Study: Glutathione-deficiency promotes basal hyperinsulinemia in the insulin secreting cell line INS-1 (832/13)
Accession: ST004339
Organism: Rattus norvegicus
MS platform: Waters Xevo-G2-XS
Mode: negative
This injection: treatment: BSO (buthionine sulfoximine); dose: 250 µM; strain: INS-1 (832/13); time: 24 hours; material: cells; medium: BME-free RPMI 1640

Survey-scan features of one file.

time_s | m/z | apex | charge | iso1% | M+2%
5 | 234.923 | 9.7e3 | - | - | -
12 | 265.146 | 1.3e4 | - | - | -
13 | 305.081 | 8.4e3 | 1 | 28 | -
15 | 267.067 | 5.3e3 | - | - | -
17 | 337.236 | 8.6e3 | - | - | -
18 | 266.080 | 6.4e3 | - | - | -
18 | 278.937 | 7.0e3 | - | - | -
19 | 269.246 | 5.8e3 | - | - | -
21 | 387.156 | 2.3e4 | 1 | 20 | 5
21 | 221.028 | 6.0e3 | - | - | -
21 | 398.936 | 6.1e4 | 1 | 6 | -
21 | 98.948 | 1.6e4 | - | - | -
21 | 433.140 | 8.0e3 | - | - | -
22 | 256.962 | 3.8e4 | - | - | -
22 | 254.908 | 1.7e4 | - | - | -
22 | 441.204 | 9.6e3 | 1 | 26 | -
22 | 278.941 | 7.2e3 | - | - | -
22 | 217.016 | 9.1e3 | - | - | -
22 | 317.140 | 7.3e3 | - | - | -
22 | 267.067 | 5.7e3 | - | - | -
23 | 203.001 | 2.0e4 | 1 | 8 | -
23 | 168.988 | 7.6e3 | - | - | -
23 | 347.314 | 3.8e4 | - | - | -
23 | 324.973 | 2.4e4 | - | - | -
23 | 369.326 | 2.2e4 | - | - | -
23 | 433.213 | 1.2e4 | 1 | 25 | -
23 | 201.020 | 1.0e4 | - | - | -
23 | 221.031 | 5.6e3 | - | - | -
23 | 412.968 | 5.6e3 | - | - | -
23 | 226.018 | 6.8e4 | - | - | -
23 | 227.001 | 5.5e4 | - | - | -
23 | 377.070 | 3.8e4 | - | - | -
23 | 349.240 | 3.2e4 | 1 | 16 | -
23 | 147.044 | 1.0e4 | - | - | -
23 | 335.226 | 9.9e3 | - | - | -
23 | 377.269 | 9.8e3 | - | - | -
24 | 365.237 | 8.2e4 | 1 | 17 | -
24 | 107.050 | 6.7e4 | - | - | -
24 | 307.195 | 6.0e4 | 1 | 12 | -
24 | 187.256 | 5.5e4 | - | - | -
24 | 421.602 | 5.4e4 | - | - | -
24 | 351.221 | 2.5e4 | 1 | 16 | -
24 | 222.076 | 2.4e4 | - | - | -
24 | 224.055 | 8.3e3 | - | - | -
24 | 294.493 | 3.8e4 | - | - | -
24 | 404.218 | 3.2e4 | 1 | 24 | -
24 | 661.439 | 2.2e4 | 1 | 43 | -
24 | 581.316 | 1.7e4 | 1 | 31 | -
24 | 79.956 | 1.0e4 | - | - | -
24 | 361.165 | 9.3e3 | - | - | -
24 | 709.366 | 5.4e3 | - | - | -
24 | 409.264 | 7.8e4 | - | - | -
24 | 293.493 | 6.8e4 | - | - | -
24 | 466.706 | 6.5e4 | - | - | -
24 | 309.493 | 2.2e4 | - | - | -
24 | 553.286 | 1.3e4 | 1 | 27 | -
24 | 533.293 | 1.1e4 | - | - | -
24 | 350.125 | 9.5e3 | - | - | -
24 | 547.305 | 8.0e3 | 1 | 39 | -
24 | 597.309 | 5.9e3 | - | - | -
24 | 449.294 | 5.5e3 | - | - | -
25 | 435.204 | 5.9e4 | 1 | 19 | -
25 | 367.227 | 5.2e4 | - | - | -
25 | 458.255 | 2.9e4 | - | - | -
25 | 555.286 | 1.5e4 | 1 | 33 | -
25 | 761.424 | 1.2e4 | - | - | -
25 | 441.220 | 1.2e4 | - | - | -
25 | 371.059 | 5.2e3 | - | - | -
25 | 453.290 | 6.0e4 | 1 | 21 | -
25 | 353.543 | 2.2e4 | - | - | -
25 | 541.268 | 1.8e4 | - | - | -
25 | 439.271 | 1.8e4 | 1 | 20 | -
25 | 328.989 | 1.0e4 | - | - | -
25 | 223.036 | 1.0e4 | - | - | -
25 | 558.259 | 8.7e3 | - | - | -
25 | 513.275 | 7.5e3 | - | - | -
25 | 209.084 | 8.2e4 | 1 | 8 | -
25 | 474.688 | 6.5e4 | - | - | -
25 | 457.248 | 5.3e4 | - | - | -
25 | 425.465 | 2.3e4 | - | - | -
25 | 479.283 | 1.8e4 | 1 | 30 | -
25 | 411.241 | 1.7e4 | 1 | 20 | -
25 | 156.011 | 9.2e3 | - | - | -
25 | 242.012 | 8.8e3 | - | - | -
25 | 182.008 | 7.9e3 | - | - | -
25 | 493.263 | 5.4e3 | - | - | -
26 | 397.427 | 5.9e4 | - | - | -
26 | 368.233 | 8.7e3 | - | - | -
26 | 212.492 | 7.6e3 | - | - | -
26 | 314.974 | 7.2e3 | - | - | -
26 | 278.941 | 5.7e3 | - | - | -
26 | 126.904 | 5.3e4 | - | - | -
26 | 497.315 | 3.9e4 | 1 | 22 | -
26 | 195.069 | 3.0e4 | - | - | -
26 | 270.026 | 2.8e4 | 1 | 11 | -
26 | 263.129 | 1.9e4 | 1 | 15 | -
26 | 483.301 | 1.7e4 | 1 | 20 | -
26 | 229.017 | 9.3e3 | - | - | -
26 | 424.175 | 6.9e3 | - | - | -
26 | 286.134 | 5.2e3 | - | - | -
26 | 340.539 | 6.9e4 | - | - | -
26 | 701.387 | 1.4e4 | 1 | 40 | -
26 | 341.534 | 1.4e4 | - | - | -
26 | 181.052 | 1.3e4 | - | - | -
26 | 455.269 | 9.1e3 | 1 | 30 | -
26 | 495.334 | 6.0e3 | - | - | -
27 | 407.187 | 6.0e4 | 1 | 18 | 6
27 | 687.375 | 5.9e4 | 1 | 34 | 15
27 | 437.219 | 3.5e4 | 1 | 20 | -
27 | 346.037 | 2.9e4 | - | - | -
27 | 441.464 | 2.6e4 | - | - | -
27 | 213.962 | 2.1e4 | - | - | -
27 | 252.800 | 1.2e4 | - | - | -
27 | 431.227 | 8.9e3 | - | - | -
27 | 410.164 | 8.4e3 | - | - | -
27 | 359.144 | 5.2e3 | - | - | -
27 | 393.171 | 7.1e4 | 1 | 17 | -
27 | 328.701 | 3.5e4 | - | - | -
27 | 329.703 | 2.9e4 | - | - | -
27 | 541.341 | 2.5e4 | 1 | 28 | -
27 | 328.823 | 2.0e4 | - | - | -
27 | 527.325 | 7.7e3 | - | - | -
27 | 574.190 | 6.6e3 | - | - | -
27 | 1021.533 | 6.2e3 | 1 | 64 | -
27 | 481.298 | 7.2e4 | 1 | 25 | -
27 | 313.501 | 4.8e4 | - | - | -
27 | 249.148 | 2.8e4 | - | - | -
27 | 314.495 | 2.2e4 | - | - | -
27 | 489.276 | 1.9e4 | 1 | 29 | 10
27 | 167.037 | 1.8e4 | 1 | 7 | -
27 | 170.003 | 1.1e4 | - | - | -
27 | 205.159 | 8.3e3 | - | - | -
27 | 225.058 | 8.2e3 | - | - | -
27 | 993.502 | 8.0e3 | 1 | 59 | -
27 | 499.298 | 6.4e3 | - | - | -
27 | 230.012 | 6.7e4 | - | - | -
27 | 119.048 | 5.3e4 | 1 | 8 | -
27 | 277.145 | 1.7e4 | - | - | -
27 | 272.116 | 1.2e4 | - | - | -
27 | 183.257 | 1.0e4 | - | - | -
27 | 351.161 | 9.7e3 | 1 | 18 | -
27 | 396.146 | 7.1e3 | - | - | -
27 | 133.064 | 5.4e3 | - | - | -
27 | 117.033 | 5.2e3 | - | - | -
28 | 298.469 | 6.4e4 | - | - | -
28 | 631.310 | 5.3e4 | 1 | 33 | -
28 | 337.185 | 5.0e4 | 1 | 15 | -
28 | 379.156 | 4.7e4 | 1 | 16 | -
28 | 287.143 | 3.2e4 | 2 | 26 | -
28 | 365.140 | 3.1e4 | 1 | 18 | -
28 | 300.152 | 3.1e4 | 1 | 8 | -
28 | 281.141 | 2.0e4 | - | - | -
28 | 585.368 | 1.6e4 | 1 | 33 | -
28 | 617.295 | 1.5e4 | 1 | 34 | -
28 | 299.468 | 1.3e4 | - | - | -
28 | 239.997 | 8.7e3 | - | - | -
28 | 279.163 | 6.3e3 | - | - | -
28 | 1173.768 | 2.9e4 | 1 | 79 | -
28 | 211.132 | 1.8e4 | - | - | -
28 | 209.988 | 1.5e4 | - | - | -
28 | 1197.762 | 8.1e3 | - | - | -
28 | 895.562 | 7.1e3 | 1 | 53 | -
28 | 255.068 | 3.0e4 | - | - | -
28 | 969.612 | 2.7e4 | 1 | 59 | -
28 | 937.581 | 2.5e4 | 1 | 59 | 17
28 | 867.534 | 1.3e4 | 1 | 48 | -
28 | 1189.761 | 9.8e3 | 1 | 86 | -
28 | 869.544 | 8.2e3 | 1 | 48 | 29
28 | 114.934 | 7.8e3 | - | - | -
28 | 354.183 | 6.1e3 | - | - | -
28 | 153.021 | 5.2e3 | - | - | -
29 | 913.587 | 5.0e4 | 1 | 53 | -
29 | 564.344 | 2.0e4 | 1 | 34 | -
29 | 112.984 | 1.9e4 | - | - | -
29 | 363.221 | 1.6e4 | - | - | -
29 | 843.532 | 1.1e4 | 1 | 44 | -
29 | 839.497 | 9.1e3 | - | - | -
29 | 1135.714 | 8.3e3 | - | - | -
29 | 653.300 | 7.9e3 | 1 | 36 | -
29 | 841.511 | 7.7e3 | 1 | 52 | -
29 | 1133.702 | 6.0e3 | 1 | 73 | -
29 | 961.608 | 6.0e3 | 1 | 67 | -
29 | 252.098 | 6.2e4 | - | - | -
29 | 251.256 | 3.2e4 | - | - | -
29 | 253.093 | 2.5e4 | - | - | -
29 | 491.341 | 2.4e4 | 1 | 38 | 19
29 | 280.132 | 1.6e4 | - | - | -
29 | 242.012 | 1.5e4 | - | - | -
29 | 433.262 | 1.3e4 | - | - | -
29 | 711.443 | 1.1e4 | - | - | -
29 | 629.393 | 1.0e4 | - | - | -
29 | 821.547 | 9.8e3 | 1 | 40 | -
29 | 819.531 | 9.5e3 | - | - | -
29 | 459.325 | 8.7e3 | 1 | 36 | -
29 | 559.087 | 7.6e3 | - | - | -
29 | 461.052 | 6.4e3 | - | - | -
29 | 859.540 | 5.8e3 | - | - | -
29 | 929.578 | 5.4e3 | - | - | -
29 | 539.303 | 5.3e3 | - | - | -
29 | 601.362 | 6.3e4 | 1 | 28 | 9
